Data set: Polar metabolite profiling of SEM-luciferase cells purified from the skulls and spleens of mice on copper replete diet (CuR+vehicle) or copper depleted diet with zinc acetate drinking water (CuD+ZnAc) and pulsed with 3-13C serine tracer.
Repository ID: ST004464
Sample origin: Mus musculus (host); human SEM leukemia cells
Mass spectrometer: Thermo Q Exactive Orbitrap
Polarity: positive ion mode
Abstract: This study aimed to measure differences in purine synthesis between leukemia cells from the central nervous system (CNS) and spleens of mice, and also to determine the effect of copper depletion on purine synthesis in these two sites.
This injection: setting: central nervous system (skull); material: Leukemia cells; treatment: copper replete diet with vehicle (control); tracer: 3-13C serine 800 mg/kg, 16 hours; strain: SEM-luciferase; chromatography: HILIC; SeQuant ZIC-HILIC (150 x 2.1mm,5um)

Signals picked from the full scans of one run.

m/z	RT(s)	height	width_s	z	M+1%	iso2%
148.060	271	3.4e6	46	1	7	18
118.080	271	2.3e6	11	-	-	-
76.075	271	1.9e6	17	-	-	-
133.105	274	4.7e6	39	-	-	-
118.081	274	3.6e6	6	-	-	-
162.075	274	2.0e6	17	-	-	-
118.051	277	2.4e6	17	-	-	-
139.118	278	1.5e7	39	-	-	-
814.902	278	1.3e7	29	1	36	25
86.096	279	1.5e7	14	-	-	-
118.081	279	6.5e6	9	-	-	-
92.110	279	3.3e6	25	-	-	-
150.058	279	2.5e6	7	-	-	-
118.120	280	2.3e6	11	-	-	-
118.086	283	1.0e9	26	1	6	-
119.083	283	3.8e6	25	-	-	-
263.068	283	2.8e6	26	-	-	-
118.082	286	7.3e6	16	1	4	-
235.161	287	8.5e6	16	1	11	-
120.090	287	4.2e6	27	1	8	-
140.068	287	1.8e6	19	-	-	-
118.052	288	2.1e6	11	-	-	-
118.093	290	1.9e6	22	-	-	-
118.120	290	1.9e6	10	-	-	-
176.139	292	9.7e6	19	-	-	-
118.082	292	4.2e6	11	-	-	-
102.054	292	2.5e6	9	-	-	-
120.065	294	9.6e6	9	-	-	-
138.048	295	3.3e6	8	-	-	-
188.070	296	5.6e7	22	1	12	1
120.080	296	4.5e6	26	-	-	-
88.075	296	2.0e6	15	-	-	-
150.058	298	5.9e7	22	1	6	-
205.095	298	4.9e7	21	1	12	1
104.052	298	3.3e6	18	1	7	4
146.059	298	3.1e6	19	1	11	-
159.091	298	1.8e6	18	-	-	-
133.031	299	1.2e7	22	1	8	7
119.083	300	1.7e6	10	-	-	-
156.071	301	1.2e7	22	-	-	-
138.048	301	3.7e6	15	1	3	6
152.053	301	2.8e6	21	-	-	-
120.065	303	1.6e7	9	-	-	-
74.096	311	2.8e6	17	-	-	-
132.101	315	5.9e6	23	-	-	-
120.065	316	2.1e7	13	-	-	-
120.080	316	3.9e6	20	-	-	-
74.096	316	2.4e6	5	-	-	-
185.091	317	2.4e6	24	1	10	-
222.094	317	1.9e6	51	-	-	-
120.065	321	2.1e7	20	1	5	-
130.158	323	2.4e7	24	1	9	-
102.055	323	2.2e7	20	1	4	-
144.982	325	1.7e6	32	-	-	-
104.070	326	1.7e6	7	-	-	-
148.096	330	5.3e6	21	1	6	-
74.096	330	2.6e6	23	-	-	-
102.055	333	1.6e7	14	-	-	-
130.086	336	1.5e7	18	1	6	-
104.070	336	2.8e6	12	1	5	-
88.112	339	2.1e6	47	-	-	-
72.080	340	4.1e6	7	-	-	-
124.086	340	2.5e6	16	1	8	-
74.096	345	2.3e6	13	-	-	-
72.081	348	6.6e6	17	1	5	-
124.099	348	3.1e6	21	-	-	-
178.122	348	2.0e6	56	1	15	-
836.886	352	2.0e6	31	1	39	-
102.127	355	1.3e7	14	1	7	-
241.150	356	6.6e6	21	1	13	-
116.066	359	2.7e6	11	-	-	-
88.112	359	2.5e6	18	-	-	-
158.153	360	6.3e6	17	1	11	-
116.070	362	4.1e8	29	1	0	-
117.073	362	2.4e7	29	1	3	1
122.084	362	8.3e6	26	-	-	-
70.065	362	7.5e6	21	-	-	-
74.096	364	2.3e6	6	-	-	-
230.182	365	1.3e7	13	1	13	-
786.133	369	1.8e6	16	-	-	-
88.112	372	9.0e6	11	-	-	-
136.075	373	2.6e7	6	-	-	-
194.047	373	2.2e6	15	-	-	-
139.050	373	1.9e6	14	-	-	-
537.970	373	1.8e6	14	1	24	-
378.120	375	1.4e7	16	1	16	-
119.049	375	5.5e6	6	-	-	-
102.055	375	3.5e6	16	-	-	-
229.150	375	3.2e6	24	1	19	-
478.145	375	3.0e6	19	2	55	-
155.010	375	2.8e6	14	-	-	-
170.092	376	5.2e7	15	1	8	1
321.115	376	2.7e6	18	-	-	-
119.049	378	7.1e6	9	1	8	-
74.096	378	3.8e6	21	-	-	-
182.080	379	1.5e8	14	1	10	-
263.068	379	8.4e7	16	1	11	2
136.075	379	3.6e7	8	1	1	-
165.054	379	3.4e7	14	1	10	-
245.059	379	2.6e7	15	1	11	-
